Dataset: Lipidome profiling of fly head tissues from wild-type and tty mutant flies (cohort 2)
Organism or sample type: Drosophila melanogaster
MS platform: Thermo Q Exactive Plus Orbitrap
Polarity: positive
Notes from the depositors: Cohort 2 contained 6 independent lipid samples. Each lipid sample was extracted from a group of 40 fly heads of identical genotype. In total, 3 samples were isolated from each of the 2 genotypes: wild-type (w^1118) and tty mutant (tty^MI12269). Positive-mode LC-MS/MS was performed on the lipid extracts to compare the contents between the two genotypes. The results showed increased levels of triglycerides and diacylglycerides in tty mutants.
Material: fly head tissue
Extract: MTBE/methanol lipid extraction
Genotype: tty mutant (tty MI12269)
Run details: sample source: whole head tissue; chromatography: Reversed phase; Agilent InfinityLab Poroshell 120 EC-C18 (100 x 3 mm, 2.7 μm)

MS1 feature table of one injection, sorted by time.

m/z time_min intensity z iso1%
670.336 13.34 1.6e5 - -
599.543 13.34 1.4e5 - -
769.270 13.35 4.4e5 - -
791.625 13.35 3.9e5 1 74
505.424 13.35 2.7e5 - -
757.329 13.35 2.6e5 - -
550.394 13.35 2.2e5 - -
703.537 13.35 2.2e5 - -
557.496 13.35 1.9e5 - -
678.506 13.36 8.5e5 1 41
768.549 13.36 6.1e5 - -
862.553 13.36 5.4e5 1 49
702.588 13.36 5.3e5 1 54
845.673 13.36 3.4e5 - -
768.043 13.36 2.8e5 - -
677.549 13.36 2.3e5 - -
771.525 13.36 2.1e5 2 84
806.341 13.36 1.8e5 - -
549.461 13.36 1.7e5 - -
1162.736 13.36 1.7e5 - -
579.480 13.36 1.3e5 - -
770.061 13.36 1.2e6 - -
762.579 13.36 8.2e5 - -
512.438 13.36 4.5e5 - -
535.423 13.36 4.4e5 - -
598.539 13.36 3.7e5 - -
669.333 13.36 3.1e5 - -
746.519 13.36 2.9e5 2 108
778.614 13.36 2.1e5 - -
368.388 13.36 2.1e5 - -
816.621 13.36 2.0e5 - -
344.157 13.36 1.5e5 - -
1125.800 13.37 1.5e5 - -
1161.732 13.38 2.0e5 - -
742.572 13.38 1.5e5 - -
768.266 13.39 1.3e6 - -
729.525 13.39 1.3e6 - -
796.524 13.39 9.9e5 1 45
763.310 13.39 9.7e5 1 33
781.052 13.39 6.2e5 - -
542.441 13.39 4.3e5 1 51
556.493 13.39 4.3e5 - -
578.477 13.39 4.1e5 - -
859.688 13.39 3.3e5 - -
1043.844 13.39 2.7e5 1 65
797.586 13.39 2.4e5 - -
393.370 13.39 2.2e5 - -
771.064 13.39 2.1e5 - -
644.301 13.39 1.8e5 - -
757.904 13.39 1.7e5 - -
735.472 13.39 1.6e5 - -
726.502 13.39 1.6e5 - -
769.557 13.40 1.0e6 - -
521.417 13.40 6.4e5 1 37
724.571 13.40 3.7e5 - -
518.468 13.40 2.4e5 - -
773.352 13.40 2.1e5 - -
707.570 13.40 1.5e5 - -
578.659 13.41 7.3e5 1 37
776.598 13.41 5.0e5 - -
778.307 13.41 1.8e5 - -
759.230 13.41 1.7e5 - -
642.477 13.41 1.7e5 - -
565.538 13.41 1.6e5 - -
511.435 13.42 1.3e6 - -
746.613 13.42 3.3e5 1 58
761.488 13.42 2.5e5 - -
860.692 13.42 2.0e5 - -
751.506 13.42 1.9e5 - -
697.524 13.42 1.9e5 - -
714.587 13.42 1.7e5 - -
846.677 13.42 1.5e5 - -
698.528 13.42 1.4e5 - -
517.465 13.43 1.2e6 - -
705.553 13.43 1.1e6 1 42
576.493 13.43 3.2e5 - -
805.321 13.43 2.4e5 - -
749.576 13.43 1.7e5 - -
1138.809 13.43 1.7e5 - -
398.761 13.43 1.6e5 - -
554.513 13.44 1.1e6 - -
817.641 13.44 8.7e5 - -
564.534 13.44 4.3e5 - -
689.548 13.45 1.4e6 - -
755.618 13.45 1.1e6 1 26
748.574 13.45 7.8e5 - -
575.488 13.45 7.0e5 - -
566.477 13.45 5.6e5 - -
783.068 13.45 5.3e5 - -
499.435 13.45 2.7e5 - -
575.474 13.46 3.4e5 1 47
760.028 13.46 3.0e5 - -
727.506 13.46 2.8e5 2 44
754.476 13.47 6.4e5 - -
594.943 13.47 1.6e5 - -
709.524 13.48 9.0e5 1 60
556.484 13.48 8.9e5 1 21
756.325 13.48 7.7e5 - -
560.436 13.48 7.5e5 - -
760.485 13.48 5.6e5 - -
804.628 13.48 5.0e5 1 63
555.516 13.48 4.7e5 - -
788.595 13.48 4.0e5 - -
793.556 13.48 3.8e5 - -
822.540 13.48 3.7e5 1 54
722.507 13.48 3.3e5 - -
576.506 13.48 3.1e5 - -
582.508 13.48 2.4e5 - -
537.506 13.48 2.3e5 - -
836.545 13.48 1.3e5 - -
818.644 13.49 5.1e5 - -
669.532 13.49 3.2e5 - -
888.569 13.49 2.1e5 - -
871.687 13.49 1.7e5 - -
483.431 13.49 1.5e5 - -
715.916 13.49 1.5e5 - -
745.600 13.50 1.2e6 1 26
713.559 13.50 5.9e5 1 46
536.503 13.50 5.6e5 - -
575.406 13.50 2.4e5 - -
519.440 13.51 1.3e6 1 42
808.571 13.51 1.1e6 1 22
775.594 13.51 9.0e5 - -
803.625 13.51 8.6e5 - -
575.503 13.51 8.5e5 - -
708.576 13.51 4.3e5 1 58
755.480 13.51 3.2e5 - -
727.590 13.51 2.2e5 - -
558.472 13.51 1.9e5 - -
650.511 13.51 1.9e5 - -
567.481 13.52 2.7e5 - -
796.076 13.52 2.5e5 - -
524.503 13.52 1.7e5 - -
561.439 13.52 1.4e5 - -
768.587 13.53 1.5e5 - -
752.605 13.54 7.2e5 - -
796.592 13.54 5.9e5 1 59
766.578 13.54 5.2e5 - -
706.526 13.54 4.7e5 - -
537.451 13.54 3.5e5 1 39
601.518 13.54 3.4e5 - -
576.493 13.54 2.3e5 - -
719.576 13.54 1.7e5 - -
723.511 13.54 1.7e5 - -
558.485 13.54 1.5e5 - -
518.492 13.55 1.2e6 1 43
726.503 13.55 4.4e5 - -
731.568 13.55 2.8e5 - -
568.456 13.55 2.3e5 - -
655.317 13.55 1.6e5 - -
810.524 13.55 1.5e5 - -
583.512 13.55 1.4e5 - -
601.487 13.55 2.4e5 - -
772.533 13.55 1.7e5 2 135
741.016 13.55 1.7e5 - -
846.278 13.56 9.1e5 - -
726.586 13.56 4.9e5 - -
602.494 13.56 3.4e5 - -
792.594 13.56 2.1e5 - -
570.508 13.56 1.5e5 - -
770.612 13.57 9.0e5 - -
774.590 13.57 6.9e5 - -
767.582 13.57 3.5e5 - -
718.572 13.57 2.9e5 - -
568.556 13.57 2.6e5 - -
801.547 13.57 2.2e5 - -
1187.748 13.57 1.6e5 - -
602.506 13.58 2.4e5 1 47
548.436 13.59 2.9e5 - -
711.565 13.59 2.4e5 1 51
602.522 13.59 2.1e5 - -
567.553 13.60 1.3e6 - -
507.440 13.60 7.2e5 - -
737.577 13.60 4.5e5 - -
556.529 13.60 4.1e5 - -
771.616 13.60 3.9e5 - -
830.645 13.60 3.7e5 - -
776.662 13.60 3.0e5 - -
781.496 13.60 2.4e5 - -
430.258 13.62 1.6e5 - -
843.657 13.62 6.8e5 1 56
676.527 13.63 8.4e5 1 40
729.606 13.63 7.2e5 1 32
726.542 13.63 4.9e5 1 60
548.539 13.63 4.7e5 - -
601.518 13.63 4.4e5 - -
780.493 13.63 4.3e5 - -
548.525 13.63 2.7e5 - -
791.681 13.63 1.8e5 - -
548.512 13.63 1.7e5 - -
777.666 13.63 1.7e5 - -
778.533 13.63 1.4e5 - -
829.641 13.64 6.5e5 - -
794.565 13.64 5.1e5 - -
752.519 13.64 4.9e5 1 60
847.282 13.64 3.0e5 - -
727.513 13.64 2.5e5 - -
733.522 13.64 1.5e5 - -
438.378 13.64 1.3e5 - -
799.542 13.65 2.2e5 - -
